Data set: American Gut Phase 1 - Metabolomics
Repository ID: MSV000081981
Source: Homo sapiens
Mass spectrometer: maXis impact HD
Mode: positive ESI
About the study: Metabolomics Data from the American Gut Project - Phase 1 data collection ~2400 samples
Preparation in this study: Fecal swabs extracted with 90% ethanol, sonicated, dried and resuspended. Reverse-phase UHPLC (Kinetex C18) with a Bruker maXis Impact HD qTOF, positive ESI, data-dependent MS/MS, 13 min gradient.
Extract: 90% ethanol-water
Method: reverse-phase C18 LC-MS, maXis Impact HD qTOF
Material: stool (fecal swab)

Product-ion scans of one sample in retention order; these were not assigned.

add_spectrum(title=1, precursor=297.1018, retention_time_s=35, peak_mz=[95.0542,122.0706,152.1122,155.0691,250.0037,259.1450,261.0959,277.1198,283.2604,297.0992], y=[8,100,8,16,7,7,9,14,7,58])

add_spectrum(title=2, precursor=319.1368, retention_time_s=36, peak_mz=[95.0872,147.0697,194.0898,207.1264,259.1187,270.8999,285.8921,286.9714,317.1927,319.1368], y=[6,9,6,6,6,6,9,6,6,100])

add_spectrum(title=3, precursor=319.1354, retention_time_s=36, peak_mz=[137.1019,147.0720,193.0355,207.0161,215.1436,222.0751,258.0869,259.0443,295.8854,319.1367], y=[9,11,8,10,11,9,9,9,12,100])

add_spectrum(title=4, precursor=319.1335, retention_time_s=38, peak_mz=[113.1337,115.0424,185.1302,201.0756,209.1306,229.1237,272.1022,275.9227,277.2187,287.0425], y=[78,95,76,76,83,85,78,78,100,90])

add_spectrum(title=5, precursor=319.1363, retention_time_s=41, peak_mz=[147.0740,172.1341,178.0451,190.1295,202.0548,202.1123,250.9677,271.1059,317.1320,319.1349], y=[6,6,7,8,10,6,6,5,6,100])

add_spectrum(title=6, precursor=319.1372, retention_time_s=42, peak_mz=[98.0622,213.1009,233.1104,235.0131,249.0462,270.0155,271.1732,307.0813,317.1463,319.1381], y=[4,4,4,3,3,3,5,3,4,100])

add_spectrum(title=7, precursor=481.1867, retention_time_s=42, peak_mz=[120.0802,261.0969,263.1113,291.0156,292.0518,311.0996,344.7807,427.1715,478.5727,481.1918], y=[11,12,17,10,10,10,11,11,11,100])

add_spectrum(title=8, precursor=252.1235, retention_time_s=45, peak_mz=[87.0411,132.0775,154.0423,160.0528,166.0868,196.0981,207.1171,223.1120,246.0358,252.1249], y=[8,6,6,7,49,9,8,7,6,100])

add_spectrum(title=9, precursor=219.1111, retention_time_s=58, peak_mz=[90.0570,155.0178,161.0922,163.0276,177.0148,184.0937,199.9235,215.1739,217.1038,219.1121], y=[29,14,9,11,11,16,16,10,67,100])

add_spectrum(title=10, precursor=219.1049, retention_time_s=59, peak_mz=[98.0217,126.0390,130.9985,176.9343,177.0182,177.0353,193.0464,196.9257,217.0646,217.1058], y=[21,33,23,25,21,38,52,24,26,100])

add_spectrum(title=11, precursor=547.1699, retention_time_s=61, peak_mz=[231.1795,285.0803,286.0853,287.0750,344.0834,398.1521,467.1607,477.7989,486.5480,518.8882], y=[10,100,10,19,10,10,9,9,10,13])

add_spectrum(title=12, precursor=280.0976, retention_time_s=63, peak_mz=[84.0439,159.0520,163.0272,185.0575,198.0692,205.1075,210.0729,220.0793,251.0973,252.0623], y=[21,26,20,23,20,31,39,20,100,21])

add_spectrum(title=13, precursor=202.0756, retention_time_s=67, peak_mz=[99.0443,105.0028,113.9677,114.9691,159.9476,178.9905,179.0207,183.0736,190.0380,202.0771], y=[39,31,46,48,75,46,46,35,49,100])

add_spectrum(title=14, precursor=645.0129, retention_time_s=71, peak_mz=[268.9978,285.0459,375.9441,383.0053,407.8127,497.0196,528.0746,533.1635,569.8619,571.0010], y=[71,79,83,75,96,71,71,88,100,79])

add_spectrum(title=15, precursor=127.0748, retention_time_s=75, peak_mz=[81.0709,84.9587,102.9486,102.9713,109.0645,113.9400,127.0736], y=[28,36,7,5,47,9,100])

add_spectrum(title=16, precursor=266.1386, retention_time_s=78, peak_mz=[83.0826,111.0818,143.0473,166.0844,219.9671,225.0205,245.0381,248.0473,249.1830,266.1383], y=[12,10,8,28,8,8,11,19,7,100])

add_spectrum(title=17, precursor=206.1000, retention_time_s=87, peak_mz=[106.0756,132.0799,142.0674,144.0772,146.0612,156.9729,159.0936,170.0763,188.0707,189.0715], y=[4,10,7,4,56,4,10,5,100,16])

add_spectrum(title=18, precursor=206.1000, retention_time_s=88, peak_mz=[118.0667,132.0822,143.0738,144.0824,146.0602,159.0922,170.0588,184.9690,188.0710,189.0776], y=[16,10,15,16,33,17,11,9,100,11])

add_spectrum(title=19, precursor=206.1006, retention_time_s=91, peak_mz=[118.0641,132.0834,143.0373,143.0732,144.0786,146.0604,147.0638,159.0930,188.0698,189.0714], y=[31,9,5,10,16,32,6,6,100,8])

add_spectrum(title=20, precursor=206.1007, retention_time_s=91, peak_mz=[117.0664,132.0834,143.0692,144.0803,146.0608,159.0954,160.0741,170.0574,188.0717,189.0767], y=[3,9,4,8,51,6,4,4,100,7])

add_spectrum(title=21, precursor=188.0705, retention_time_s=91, peak_mz=[114.9739,118.0641,118.9419,142.0560,143.0707,144.0882,146.0584,163.9391,170.0580,188.0722], y=[12,17,14,14,16,16,39,13,24,100])

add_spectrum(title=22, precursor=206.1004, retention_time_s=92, peak_mz=[114.8444,117.0681,118.0633,143.0718,144.0801,146.0585,147.0673,159.1240,188.0709,189.0704], y=[3,6,9,4,9,46,5,4,100,11])

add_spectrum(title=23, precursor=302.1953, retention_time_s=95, peak_mz=[81.0689,85.0667,102.0918,123.1139,128.1053,161.0859,166.8934,235.9644,289.9195,302.1937], y=[9,6,29,17,8,6,9,6,7,100])

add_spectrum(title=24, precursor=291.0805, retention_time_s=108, peak_mz=[162.0482,163.0307,207.0542,213.1208,222.0214,235.8576,249.0364,277.9031,289.0909,291.0817], y=[16,11,17,14,14,12,13,12,60,100])

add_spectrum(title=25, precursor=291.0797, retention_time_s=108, peak_mz=[133.1003,155.9779,201.1272,229.0922,236.0751,251.0801,259.0481,260.0564,289.0897,291.0815], y=[9,7,7,7,10,8,7,7,100,96])

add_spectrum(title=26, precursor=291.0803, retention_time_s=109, peak_mz=[80.9454,187.0490,231.0897,237.0038,249.0196,268.0003,272.1059,281.9183,289.0886,291.0819], y=[9,8,26,9,9,9,13,12,96,100])

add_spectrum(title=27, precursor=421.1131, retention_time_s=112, peak_mz=[111.0386,143.0743,223.0269,277.0784,307.1340,321.1086,354.9184,355.0404,395.4850,421.1075], y=[9,7,8,9,9,9,8,11,9,100])

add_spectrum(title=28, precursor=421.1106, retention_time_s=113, peak_mz=[135.1130,175.0378,182.1189,240.0167,281.0818,301.1335,327.1392,361.3295,365.0193,421.1127], y=[9,8,8,9,10,13,14,8,10,100])

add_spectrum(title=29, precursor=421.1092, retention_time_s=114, peak_mz=[233.1493,239.0988,257.0929,283.1165,299.1430,303.1431,305.0486,331.2060,360.8494,421.1093], y=[8,8,9,8,8,14,8,10,8,100])

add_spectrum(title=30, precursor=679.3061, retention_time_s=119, peak_mz=[143.0704,144.0779,185.0827,203.0910,221.0949,236.0720,261.1238,279.1455,412.8737,453.2900], y=[100,25,14,40,24,11,15,22,10,10])

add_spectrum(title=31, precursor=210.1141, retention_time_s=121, peak_mz=[96.0449,103.0707,148.0978,151.0425,186.9274,187.1143,191.1040,193.1085,200.0242,210.1136], y=[18,16,8,7,7,13,9,8,7,100])

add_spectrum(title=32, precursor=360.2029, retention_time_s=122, peak_mz=[102.0903,140.0870,144.9595,168.0553,193.0446,216.0574,220.0287,339.2237,358.1342,360.2045], y=[14,5,6,5,5,6,5,5,7,100])

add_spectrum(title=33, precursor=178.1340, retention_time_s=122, peak_mz=[75.0677,119.0495,133.0694,149.0100,155.9777,156.8519,158.9669,160.9843,161.1095], y=[27,100,29,39,22,22,26,35,25])

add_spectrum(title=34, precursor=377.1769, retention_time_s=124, peak_mz=[193.0390,201.0685,229.1219,230.0867,247.1414,260.0919,298.0760,321.0858,360.9549,377.1770], y=[6,6,10,7,9,6,10,6,6,100])

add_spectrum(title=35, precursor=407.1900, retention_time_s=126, peak_mz=[120.0806,133.0878,215.0908,242.9447,316.2027,329.2234,340.8275,348.0423,405.1741,407.1883], y=[7,8,10,8,9,8,9,7,14,100])

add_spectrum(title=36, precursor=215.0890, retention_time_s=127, peak_mz=[109.0768,137.0963,146.0178,170.1193,172.9646,187.0579,197.0850,210.9507,212.0392,215.0885], y=[4,5,5,4,7,5,7,7,5,100])

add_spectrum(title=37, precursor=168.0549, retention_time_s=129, peak_mz=[84.9609,116.9647,126.0442,132.0291,139.0528,146.0384,147.0392,148.0592,155.0473,168.0533], y=[11,5,15,5,15,10,8,9,18,100])

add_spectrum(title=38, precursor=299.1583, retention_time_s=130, peak_mz=[89.0583,90.0639,103.0389,133.0856,175.0959,177.1122,195.1239,283.1758,284.1793,297.1526], y=[34,5,24,36,5,15,5,100,7,5])

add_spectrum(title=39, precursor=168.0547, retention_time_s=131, peak_mz=[84.9585,104.0279,117.0397,125.9889,126.0388,136.0910,139.0508,148.0576,163.0307,168.0543], y=[14,13,18,11,35,16,46,18,21,100])

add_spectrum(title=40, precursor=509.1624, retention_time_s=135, peak_mz=[147.1121,163.0590,173.0661,281.1133,293.0061,314.9028,448.9413,453.1910,456.0948,509.1646], y=[7,7,8,10,7,7,7,9,8,100])

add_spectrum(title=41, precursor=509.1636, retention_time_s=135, peak_mz=[136.0764,167.0736,198.0791,203.1106,215.1002,239.0822,353.0281,358.1620,479.5684,509.1639], y=[5,6,6,5,7,5,7,6,5,100])

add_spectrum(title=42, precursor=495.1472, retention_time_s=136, peak_mz=[208.0947,235.0156,322.1098,341.0707,375.2054,390.1436,440.1305,478.1377,486.2966,495.1457], y=[5,5,5,4,5,6,4,4,5,100])

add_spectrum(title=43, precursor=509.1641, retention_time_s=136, peak_mz=[227.1301,255.2183,259.0923,283.1157,296.1964,349.1769,395.2177,459.0791,460.8919,509.1633], y=[5,6,5,5,4,6,9,5,5,100])

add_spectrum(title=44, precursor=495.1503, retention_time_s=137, peak_mz=[195.0529,223.0553,297.0921,336.1512,375.1966,393.8920,462.9180,493.1394,493.2228,495.1502], y=[5,4,4,4,7,5,4,8,5,100])

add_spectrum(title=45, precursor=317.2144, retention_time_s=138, peak_mz=[84.0819,102.0914,123.1155,128.1073,133.0516,159.1140,184.1706,188.1076,199.1796,317.2147], y=[9,100,37,18,6,12,7,6,6,31])

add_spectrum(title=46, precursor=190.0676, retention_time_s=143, peak_mz=[127.0057,139.0536,145.1002,147.0468,148.0562,161.0667,162.0693,166.0463,176.0319,190.0690], y=[5,18,7,7,7,15,6,8,6,100])

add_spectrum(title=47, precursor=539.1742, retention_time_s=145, peak_mz=[283.1169,311.1010,329.1118,419.2260,437.1238,437.2272,459.2929,537.1597,537.2025,539.1749], y=[3,3,3,11,4,3,3,4,5,100])

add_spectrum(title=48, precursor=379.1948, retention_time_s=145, peak_mz=[139.0945,175.0382,262.1651,263.1420,282.0532,326.0262,347.1722,363.0606,377.1411,379.1963], y=[8,8,12,12,9,8,13,8,23,100])

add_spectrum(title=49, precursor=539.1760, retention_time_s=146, peak_mz=[133.0939,195.0563,406.4729,419.2214,472.9247,523.1808,523.2345,536.2665,537.2057,539.1762], y=[8,7,7,9,8,8,12,9,7,100])

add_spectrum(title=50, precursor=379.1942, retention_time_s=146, peak_mz=[134.0642,136.0759,239.1031,244.9199,277.1573,321.8967,337.1735,347.1719,362.1750,379.1935], y=[7,11,7,7,8,7,8,8,7,100])

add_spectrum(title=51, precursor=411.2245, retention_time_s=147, peak_mz=[409.1839], y=[100])

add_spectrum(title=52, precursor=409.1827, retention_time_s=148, peak_mz=[106.0517,132.9444,200.8172,225.1543,240.0728,257.0771,389.2309,407.1884,407.2458,409.1835], y=[1,1,1,1,1,1,1,18,1,100])

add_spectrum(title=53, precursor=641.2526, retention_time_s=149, peak_mz=[89.0594,133.0856,156.0120,177.1131,271.0325,371.2277,372.2306,373.2343], y=[15,22,10,10,13,100,18,3])

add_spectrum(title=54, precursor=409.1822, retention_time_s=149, peak_mz=[349.1835,350.1860,407.1890,409.1845], y=[12,2,100,44])

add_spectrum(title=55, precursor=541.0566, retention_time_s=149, peak_mz=[156.0120,157.0160,271.0316,272.0345,273.0286,274.0292], y=[47,4,100,16,9,2])

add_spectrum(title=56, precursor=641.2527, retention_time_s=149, peak_mz=[89.0595,133.0854,156.0117,177.1113,221.1389,271.0330,327.2009,371.2277,372.2310,373.2354], y=[16,21,8,10,3,12,3,100,18,5])

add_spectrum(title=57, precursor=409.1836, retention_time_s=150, peak_mz=[349.1835,350.1880,407.1891,409.1880], y=[10,2,100,11])

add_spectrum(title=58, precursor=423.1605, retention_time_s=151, peak_mz=[132.1023,251.0832,305.1574,321.1273,335.1397,363.1652,364.1655,405.1450,421.1679,423.1611], y=[5,8,4,5,4,16,5,6,96,100])

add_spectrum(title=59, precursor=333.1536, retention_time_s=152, peak_mz=[184.1322,228.0688,272.8016,275.1426,293.0172,315.1345,325.1194,331.1073,331.1556,333.1523], y=[5,5,5,5,6,5,5,10,11,100])

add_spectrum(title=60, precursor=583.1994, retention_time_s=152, peak_mz=[120.0802,141.0566,298.0924,465.2570,481.2578,481.3035,558.0151,567.2809,581.2366,583.2023], y=[7,8,10,10,8,12,7,12,8,100])

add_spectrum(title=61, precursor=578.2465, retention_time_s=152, peak_mz=[295.9745,331.0933,342.9923,481.1372,481.2617,482.2621,483.2646,495.2431,497.2521,575.2286], y=[9,8,8,13,100,18,10,13,9,14])

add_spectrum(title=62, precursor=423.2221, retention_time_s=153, peak_mz=[101.0564,159.1166,171.0007,199.0943,302.0039,312.9462,346.1006,363.1593,421.1670,423.2190], y=[7,7,7,7,6,10,8,14,100,95])

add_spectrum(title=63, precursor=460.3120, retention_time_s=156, peak_mz=[89.0578,133.0855,177.1114,193.0641,221.1397,304.1134,415.2526,416.2608,457.2148,460.3132], y=[19,9,6,11,5,4,55,4,5,100])

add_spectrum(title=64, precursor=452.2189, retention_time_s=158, peak_mz=[393.2100,394.2145,452.2188], y=[55,8,100])

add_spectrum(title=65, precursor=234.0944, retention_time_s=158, peak_mz=[146.0388,148.0540,161.0658,163.0285,174.0722,183.0790,205.0884,212.0822,225.0639,234.0952], y=[14,10,25,16,10,33,29,18,15,100])

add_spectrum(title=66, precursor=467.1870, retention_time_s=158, peak_mz=[165.0539,207.0538,237.0663,251.0805,271.1129,335.1381,407.1867,408.1889,465.1938,467.1888], y=[3,7,3,4,3,3,12,4,89,100])

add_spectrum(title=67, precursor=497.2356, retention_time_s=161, peak_mz=[133.0838,237.0987,249.1175,268.0884,322.1349,376.0264,437.1690,455.2464,495.2413,497.2365], y=[1,1,1,1,1,1,1,1,12,100])

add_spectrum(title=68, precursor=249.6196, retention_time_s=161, peak_mz=[161.0669,163.0291,181.0388,183.0770,189.0441,196.0898,205.0922,207.0556,227.1041,233.0714], y=[31,35,16,16,19,11,16,57,100,26])

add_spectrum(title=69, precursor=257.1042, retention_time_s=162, peak_mz=[89.0589,147.0384,160.0469,179.0012,182.0583,204.0707,205.0162,235.0900,249.0393,257.1035], y=[10,31,20,16,32,29,11,13,11,100])

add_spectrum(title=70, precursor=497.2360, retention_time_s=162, peak_mz=[437.2386,438.2464,495.2412,497.2355], y=[13,2,100,83])

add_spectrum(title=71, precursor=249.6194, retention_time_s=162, peak_mz=[145.0175,161.0672,163.0271,183.0783,189.0459,196.0869,205.0918,207.0556,227.1041,233.0706], y=[12,27,24,23,21,12,54,28,100,31])

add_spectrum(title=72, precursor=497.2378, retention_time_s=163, peak_mz=[437.2366,495.2411,497.2389], y=[10,100,15])

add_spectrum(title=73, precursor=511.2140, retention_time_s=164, peak_mz=[189.0418,203.0666,251.0757,299.1026,451.2237,452.2144,468.2202,491.2404,509.2220,511.2146], y=[3,3,4,7,8,3,3,6,90,100])

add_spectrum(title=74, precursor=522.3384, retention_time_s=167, peak_mz=[89.0594,133.0857,177.1125,221.1392,265.1642,503.3066,504.3098,505.3123,520.3332,522.3376], y=[37,45,21,7,4,100,24,5,82,4])

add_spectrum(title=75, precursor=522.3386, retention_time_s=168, peak_mz=[89.0592,133.0858,177.1121,221.1389,271.1302,503.3064,504.3092,505.3119,520.3326,522.3398], y=[40,43,23,8,5,100,23,6,89,5])

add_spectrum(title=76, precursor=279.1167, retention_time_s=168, peak_mz=[138.0329,147.0367,160.0455,161.0682,182.0613,204.0707,205.0141,249.0404,257.1037,279.1168], y=[13,45,34,12,29,33,28,20,17,100])

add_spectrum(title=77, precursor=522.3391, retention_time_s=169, peak_mz=[89.0594,133.0859,177.1122,221.1388,265.1648,503.3062,504.3092,505.3099,520.3326,522.3380], y=[45,45,23,7,4,100,23,6,90,5])

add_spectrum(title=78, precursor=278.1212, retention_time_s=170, peak_mz=[138.0348,139.0519,146.0425,155.0464,183.0815,218.0938,222.0793,239.0806,249.0434,278.1210], y=[16,13,14,16,20,11,12,11,12,100])

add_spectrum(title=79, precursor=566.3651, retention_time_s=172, peak_mz=[87.0437,89.0593,133.0859,177.1123,221.1384,547.3319,548.3353,549.3394,564.3594,566.3633], y=[3,34,37,17,6,69,16,4,100,6])

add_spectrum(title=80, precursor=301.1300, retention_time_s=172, peak_mz=[89.0594,138.0332,147.0388,160.0456,182.0587,204.0709,205.0149,249.0421,293.0741,301.1313], y=[29,34,55,32,20,17,18,22,20,100])

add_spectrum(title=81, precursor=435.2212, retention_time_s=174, peak_mz=[89.0591,133.0880,134.0589,153.0314,239.1273,372.2063,416.2583,427.7104,433.2040,435.2201], y=[6,5,3,11,3,3,3,3,9,100])

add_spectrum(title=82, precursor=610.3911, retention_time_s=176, peak_mz=[87.0437,89.0594,133.0858,177.1123,221.1381,591.3591,592.3622,593.3638,608.3853,610.3905], y=[2,24,27,11,4,48,14,3,100,7])

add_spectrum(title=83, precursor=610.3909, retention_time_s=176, peak_mz=[87.0435,89.0592,133.0859,177.1125,221.1385,591.3592,592.3620,593.3651,608.3853,610.3907], y=[3,26,26,12,4,45,13,3,100,7])

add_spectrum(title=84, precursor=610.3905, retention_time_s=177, peak_mz=[87.0441,89.0594,133.0858,177.1130,221.1391,591.3591,592.3632,593.3647,608.3853,610.3903], y=[3,27,30,11,3,51,13,3,100,6])

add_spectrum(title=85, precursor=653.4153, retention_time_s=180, peak_mz=[87.0439,89.0593,133.0859,177.1124,221.1385,265.1657,635.3848,636.3882,637.3915,653.4144], y=[5,46,46,24,8,4,100,31,7,94])

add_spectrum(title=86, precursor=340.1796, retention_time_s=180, peak_mz=[87.0428,89.0592,133.0872,144.0773,166.0892,188.1020,197.1059,338.1725,338.6720,340.1788], y=[1,4,2,1,1,1,1,3,1,100])

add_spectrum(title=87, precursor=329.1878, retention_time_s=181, peak_mz=[89.0592,90.0615,133.0852,134.0879,144.0769,166.0903,177.1119,188.1023,210.1166,221.1389], y=[100,5,47,6,56,36,20,24,11,7])

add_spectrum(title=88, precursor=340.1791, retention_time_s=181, peak_mz=[89.0584,133.0849,144.0788,166.0899,188.1052,316.1631,329.6922,338.1752,338.6713,340.1783], y=[2,2,1,1,1,1,1,5,1,100])

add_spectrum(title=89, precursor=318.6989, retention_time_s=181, peak_mz=[80.0540,89.0590,90.0622,102.0670,124.0809,133.0860,146.0937,155.0996,177.1123,221.1379], y=[18,100,6,23,18,92,10,25,33,8])

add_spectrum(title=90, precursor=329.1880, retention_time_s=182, peak_mz=[89.0588,133.0859,144.0769,166.0921,177.1122,188.1041,210.1174,221.1393,295.0992,329.1846], y=[100,78,32,44,25,18,12,10,13,12])

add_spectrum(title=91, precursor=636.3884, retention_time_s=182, peak_mz=[87.0428,89.0591,133.0858,134.0890,177.1121,221.1391,265.1655,309.1886,441.2702,636.3876], y=[12,90,100,8,62,16,12,10,7,45])

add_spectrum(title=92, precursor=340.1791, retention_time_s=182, peak_mz=[89.0577,133.0863,144.0768,166.0876,188.1084,316.6618,337.6750,338.1771,338.6714,340.1791], y=[2,2,2,2,1,1,1,2,1,100])

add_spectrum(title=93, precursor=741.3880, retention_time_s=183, peak_mz=[89.0592,133.0860,720.4034,721.4211,737.4312,738.4461,741.3887], y=[1,1,1,1,2,2,100])

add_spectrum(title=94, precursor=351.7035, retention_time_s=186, peak_mz=[89.0597,133.0851,144.0771,166.0907,177.1107,188.1037,210.1178,221.1399,232.1331,283.1745], y=[100,82,74,100,28,45,15,12,12,10])

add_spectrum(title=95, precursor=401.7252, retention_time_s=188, peak_mz=[89.0590,133.0852,177.1134,208.0987,230.1143,252.1286,274.1386,382.7227,393.2121,393.7146], y=[86,60,19,19,26,30,18,20,100,23])

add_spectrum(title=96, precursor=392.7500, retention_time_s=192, peak_mz=[89.0593,102.0674,133.0858,144.0770,155.1002,166.0905,177.1125,199.1267,221.1384,384.2347], y=[100,13,95,26,23,17,67,18,24,13])

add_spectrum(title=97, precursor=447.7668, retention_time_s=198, peak_mz=[89.0596,133.0857,144.0793,166.0908,177.1125,188.1048,210.1164,232.1300,254.1436,439.2539], y=[98,100,40,43,56,36,40,37,29,68])

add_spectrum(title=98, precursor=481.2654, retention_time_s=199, peak_mz=[87.0450,89.0593,111.0438,133.0859,166.0892,177.1117,285.1609,296.1531,470.2665,481.2667], y=[16,100,12,49,11,22,19,18,11,26])

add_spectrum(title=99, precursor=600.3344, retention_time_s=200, peak_mz=[89.0593,133.0857,177.1122,261.1320,305.1577,393.2097,437.2376,589.3428,589.8474,600.3376], y=[94,100,44,28,23,27,20,44,32,45])

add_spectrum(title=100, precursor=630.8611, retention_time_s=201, peak_mz=[89.0593,133.0860,177.1127,349.1836,611.3664,619.8723,620.3736,622.3484,622.8492,623.3519], y=[50,41,21,13,17,19,17,100,49,21])

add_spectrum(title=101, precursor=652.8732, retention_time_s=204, peak_mz=[89.0590,133.0860,177.1125,633.3724,641.8843,642.3861,644.3619,644.8644,645.3643,652.8719], y=[40,54,23,17,30,24,100,62,22,64])

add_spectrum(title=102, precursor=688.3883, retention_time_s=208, peak_mz=[89.0596,133.0859,177.1127,331.1746,437.2371,677.3968,677.9001,685.9111,686.4156,688.3882], y=[100,100,52,19,28,41,23,35,28,62])

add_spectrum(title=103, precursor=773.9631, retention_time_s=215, peak_mz=[89.0593,133.0855,177.1130,221.1373,349.1860,393.2095,481.2664,765.4513,765.9494,773.9627], y=[64,100,41,15,13,15,14,18,14,52])

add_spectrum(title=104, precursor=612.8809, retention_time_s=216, peak_mz=[89.0588,133.0850,177.1132,221.1385,343.1655,344.1721,468.2495,469.2502,593.3306,611.3453], y=[57,46,44,18,17,48,65,35,55,100])

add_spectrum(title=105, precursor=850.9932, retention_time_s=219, peak_mz=[89.0587,133.0854,481.2538,840.0096,840.5058,841.0092,842.9919,848.5160,849.0190,850.9929], y=[45,74,23,30,31,22,27,56,51,100])

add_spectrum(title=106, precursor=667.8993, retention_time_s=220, peak_mz=[89.0590,133.0853,144.0784,177.1117,656.9086,657.4086,659.3859,665.4133,665.9213,667.9005], y=[67,53,16,49,22,13,38,36,28,100])

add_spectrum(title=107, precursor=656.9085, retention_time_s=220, peak_mz=[89.0601,133.0859,177.1125,188.1033,199.1266,221.1395,232.1378,254.1450,655.3649,656.8997], y=[69,100,43,18,22,34,18,14,27,22])

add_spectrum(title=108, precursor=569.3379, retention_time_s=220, peak_mz=[87.0428,89.0591,133.0857,177.1128,221.1393,239.1481,283.1756,327.2004,371.2280,415.2590], y=[16,100,100,51,13,11,9,9,11,7])

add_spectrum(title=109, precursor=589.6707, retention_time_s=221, peak_mz=[89.0585,133.0849,177.1131,221.1389,305.1580,437.2329,481.2640,525.2839,569.3189,576.6619], y=[100,92,60,17,15,29,24,22,36,16])

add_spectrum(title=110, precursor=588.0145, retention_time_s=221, peak_mz=[89.0588,133.0857,177.1108,221.1370,239.1526,393.2084,525.2903,569.3148,583.9976,584.3281], y=[92,100,50,15,12,11,23,18,14,13])

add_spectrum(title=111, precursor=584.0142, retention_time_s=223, peak_mz=[87.0427,89.0586,133.0856,177.1122,221.1385,239.1513,283.1759,327.2004,415.2644,459.2784], y=[26,73,100,39,10,13,15,12,10,10])

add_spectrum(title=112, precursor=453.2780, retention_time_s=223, peak_mz=[89.0586,111.0727,133.0844,155.1001,177.1126,188.1116,215.1287,216.1288,221.1378,435.2538], y=[44,13,59,24,32,13,100,22,21,23])

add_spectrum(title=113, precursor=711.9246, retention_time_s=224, peak_mz=[89.0581,133.0841,177.1121,303.1979,700.9336,701.4392,703.4076,709.4426,709.9494,711.9264], y=[65,57,64,22,39,22,18,45,34,100])

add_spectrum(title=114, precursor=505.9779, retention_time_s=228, peak_mz=[80.0545,89.0588,102.0675,124.0783,133.0858,155.0987,168.1065,177.1128,199.1252,221.1384], y=[17,86,21,11,100,21,12,66,25,12])

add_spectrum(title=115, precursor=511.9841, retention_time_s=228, peak_mz=[89.0586,102.0662,133.0848,177.1107,178.1121,188.1030,215.1273,216.1316,221.1361,479.2835], y=[100,24,93,77,25,26,77,21,22,26])

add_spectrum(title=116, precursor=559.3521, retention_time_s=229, peak_mz=[89.0597,133.0854,215.1287,216.1328,259.1534,303.1817,523.3135,524.3100,541.3210,559.3558], y=[8,6,100,13,10,13,16,8,23,13])

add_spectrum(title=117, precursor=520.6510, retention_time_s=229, peak_mz=[87.0428,89.0596,102.0673,124.0813,133.0858,146.0938,177.1126,199.1252,221.1379,243.1508], y=[26,74,44,29,100,18,37,25,14,15])

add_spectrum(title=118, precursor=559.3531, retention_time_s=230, peak_mz=[133.0852,215.1277,216.1328,259.1531,303.1791,523.3118,541.3235,542.3237,557.6440,559.3556], y=[12,100,12,10,17,25,17,12,9,15])
